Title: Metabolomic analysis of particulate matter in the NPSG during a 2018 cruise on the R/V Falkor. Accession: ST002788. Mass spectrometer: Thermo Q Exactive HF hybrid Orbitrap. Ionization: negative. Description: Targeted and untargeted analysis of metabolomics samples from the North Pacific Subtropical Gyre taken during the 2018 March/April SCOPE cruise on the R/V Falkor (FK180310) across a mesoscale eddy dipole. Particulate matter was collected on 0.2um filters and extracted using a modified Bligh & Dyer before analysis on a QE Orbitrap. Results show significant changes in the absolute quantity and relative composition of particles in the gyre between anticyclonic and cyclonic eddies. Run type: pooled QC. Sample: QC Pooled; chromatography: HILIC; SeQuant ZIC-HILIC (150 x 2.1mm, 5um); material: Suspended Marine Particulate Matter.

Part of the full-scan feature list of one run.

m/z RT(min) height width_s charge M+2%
74.993 16.11 6.5e6 435 - -
83.024 16.15 2.8e6 5 - -
107.035 16.15 2.7e6 5 - -
109.040 16.15 2.6e6 5 1 -
132.056 16.15 1.5e6 6 - -
91.029 16.15 1.5e6 5 - -
145.051 16.15 1.2e6 5 - -
148.051 16.15 9.8e5 5 - -
68.013 16.15 9.8e5 5 - -
122.035 16.15 9.8e5 5 - -
65.013 16.15 9.2e5 5 - -
82.029 16.15 8.7e5 5 - -
136.051 16.15 8.6e5 5 - -
120.056 16.15 7.2e5 6 - -
163.062 16.15 6.9e5 5 - -
105.045 16.15 6.5e5 5 - -
118.040 16.15 6.2e5 5 - -
106.040 16.17 8.2e6 5 1 -
92.024 16.17 9.0e5 5 - -
131.035 16.17 7.9e5 5 - -
134.035 16.17 7.1e5 5 - -
121.051 16.17 6.6e5 5 - -
66.009 16.17 6.3e5 7 - -
130.040 16.17 6.1e5 5 - -
150.066 16.17 5.8e5 5 - -
132.983 16.25 1.6e6 52 - -
60.870 16.25 6.1e5 5 - -
76.990 16.28 1.1e6 311 - -
61.115 16.31 6.5e5 39 - -
60.870 16.31 6.1e5 18 - -
116.927 16.32 8.2e5 13 - -
61.017 16.32 5.8e5 12 - -
60.983 16.37 1.0e6 4 - -
60.982 16.41 9.4e5 4 - -
60.967 16.43 6.4e5 8 - -
61.001 16.45 1.1e6 8 - -
90.970 16.55 2.1e6 26 - -
132.983 16.58 1.5e6 23 - -
60.983 16.58 1.2e6 32 - -
61.017 16.63 6.1e5 5 - -
60.967 16.84 6.9e5 8 - -
132.983 16.87 1.6e6 12 - -
61.001 16.89 1.0e6 6 - -
94.979 17.09 1.9e6 25 - -
60.983 17.09 1.1e6 8 - -
132.983 17.10 1.6e6 17 - -
61.017 17.15 6.3e5 9 - -
60.983 17.18 1.1e6 13 - -
60.008 17.24 1.5e6 306 1 -
107.035 17.32 2.1e6 12 - -
156.012 17.32 1.7e6 459 - -
145.051 17.32 1.1e6 9 - -
122.035 17.32 7.2e5 13 - -
61.001 17.37 6.5e5 17 - -
107.035 17.40 2.3e6 8 - -
68.013 17.40 1.1e6 12 - -
65.013 17.40 9.5e5 12 - -
66.009 17.40 6.9e5 11 - -
90.970 17.47 2.3e6 98 - -
132.983 17.49 1.6e6 9 - -
94.979 17.55 1.9e6 63 - -
60.983 17.55 1.1e6 15 - -
107.035 17.56 2.1e6 12 - -
60.967 17.58 6.6e5 7 - -
61.017 17.60 7.5e5 6 - -
132.983 17.61 1.4e6 9 - -
75.993 17.61 9.2e5 431 - -
60.870 17.63 5.9e5 17 - -
83.024 17.64 1.7e6 9 - -
145.051 17.69 1.0e6 9 - -
136.051 17.69 7.3e5 18 - -
61.017 17.81 6.8e5 6 - -
60.983 17.89 1.0e6 14 - -
107.035 18.04 2.6e6 5 - -
109.040 18.04 2.5e6 4 1 -
91.029 18.04 1.4e6 6 - -
132.056 18.04 1.4e6 6 - -
145.051 18.04 1.0e6 5 - -
136.051 18.04 9.2e5 5 - -
68.013 18.04 9.1e5 14 - -
65.013 18.04 8.3e5 4 - -
148.051 18.04 7.5e5 5 - -
120.056 18.04 7.0e5 6 - -
134.035 18.04 6.8e5 5 - -
122.035 18.04 6.8e5 5 - -
163.062 18.04 6.0e5 6 - -
118.040 18.06 6.3e5 5 - -
60.983 18.07 9.6e5 6 - -
60.967 18.09 6.6e5 6 - -
145.051 18.15 9.9e5 12 - -
60.982 18.15 8.9e5 7 - -
163.062 18.15 5.8e5 7 - -
132.983 18.22 1.4e6 22 - -
60.983 18.24 1.2e6 10 - -
148.961 18.36 5.7e5 352 1 19
60.982 18.39 6.4e5 6 - -
60.983 18.44 1.1e6 9 - -
132.983 18.49 1.4e6 6 - -
60.983 18.53 1.1e6 16 - -
61.001 18.53 1.1e6 13 - -
107.035 18.55 2.5e6 13 - -
132.983 18.76 1.4e6 18 - -
60.983 18.76 1.1e6 7 - -
132.056 18.79 1.6e6 26 1 -
145.051 18.81 1.1e6 25 - -
107.035 18.82 3.2e6 21 - -
82.029 18.82 1.0e6 14 - -
65.013 18.82 9.9e5 6 - -
134.035 18.82 9.5e5 14 - -
92.024 18.82 9.4e5 6 - -
122.035 18.82 9.0e5 6 - -
66.009 18.82 8.6e5 5 - -
61.017 18.90 6.1e5 4 - -
60.983 18.93 1.2e6 16 - -
83.024 18.98 2.9e6 15 - -
150.066 18.98 7.3e5 7 - -
95.024 18.98 6.9e5 14 - -
123.055 18.98 6.2e5 14 - -
65.997 18.98 6.1e5 14 - -
61.001 19.09 7.6e5 13 - -
132.983 19.12 1.3e6 6 - -
60.967 19.16 6.2e5 8 - -
94.979 19.21 1.8e6 39 - -
61.001 19.25 1.2e6 68 - -
68.013 19.30 1.6e6 16 - -
60.870 19.33 5.8e5 8 - -
106.040 19.35 1.0e7 18 1 2
109.040 19.35 3.3e6 18 1 -
91.029 19.35 1.9e6 11 - -
145.051 19.35 1.4e6 10 - -
122.035 19.35 1.2e6 6 - -
134.035 19.35 1.2e6 6 - -
163.062 19.35 9.4e5 18 - -
131.035 19.35 9.3e5 6 - -
120.056 19.35 8.6e5 23 - -
118.040 19.35 7.6e5 7 - -
133.051 19.35 7.6e5 6 - -
130.040 19.35 7.2e5 17 - -
171.067 19.35 6.3e5 18 - -
159.067 19.35 5.9e5 10 - -
90.009 19.35 5.7e5 4 - -
94.979 19.36 1.6e6 14 - -
61.017 19.36 6.8e5 6 - -
60.967 19.36 6.1e5 7 - -
60.983 19.41 7.9e5 6 - -
60.983 19.44 1.0e6 19 - -
132.983 19.45 1.5e6 66 - -
61.001 19.45 8.8e5 5 - -
94.979 19.55 1.5e6 16 - -
90.970 19.81 2.8e6 128 - -
94.979 19.81 1.6e6 6 - -
60.983 19.92 1.1e6 25 - -
76.990 19.99 9.9e5 97 - -
94.979 20.04 1.5e6 11 - -
60.983 20.05 1.1e6 6 - -
60.869 20.05 5.9e5 11 - -
60.967 20.07 6.3e5 7 - -
60.984 20.18 8.9e5 4 - -
83.024 20.19 2.4e6 28 - -
109.040 20.21 2.7e6 13 - -
107.035 20.22 3.1e6 6 - -
132.056 20.22 2.0e6 25 1 -
148.051 20.22 1.1e6 11 - -
163.062 20.22 9.9e5 11 - -
105.045 20.22 9.3e5 11 - -
120.056 20.22 9.1e5 16 - -
118.040 20.22 8.0e5 6 - -
130.040 20.22 7.4e5 11 - -
157.051 20.22 6.8e5 10 - -
159.067 20.22 6.1e5 10 - -
171.067 20.22 5.7e5 11 - -
60.983 20.24 1.0e6 5 - -
145.051 20.25 1.3e6 12 - -
122.035 20.25 1.2e6 10 - -
131.035 20.25 8.7e5 10 - -
175.062 20.25 6.5e5 10 - -
60.870 20.27 6.6e5 7 - -
109.040 20.35 2.9e6 15 - -
60.983 20.42 1.0e6 12 - -
60.967 20.42 6.7e5 6 - -
94.979 20.44 1.6e6 24 - -
90.970 20.49 2.7e6 21 - -
60.983 20.50 9.6e5 6 - -
60.983 20.55 1.0e6 12 - -
107.024 20.56 5.8e5 14 - -
94.979 20.59 1.6e6 27 - -
109.040 20.66 1.9e6 8 - -
120.056 20.72 7.7e5 9 - -
118.040 20.86 7.3e5 15 - -
60.983 20.90 1.2e6 19 - -
109.040 20.93 3.4e6 4 - -
136.051 20.93 1.1e6 11 - -
122.035 20.93 1.0e6 6 - -
66.009 20.93 7.8e5 8 - -
65.997 20.93 7.0e5 4 - -
108.019 20.93 5.8e5 5 - -
60.008 20.98 1.6e6 113 - -
61.001 21.07 9.1e5 11 - -
60.983 21.10 1.1e6 8 - -
94.979 21.13 1.5e6 22 - -
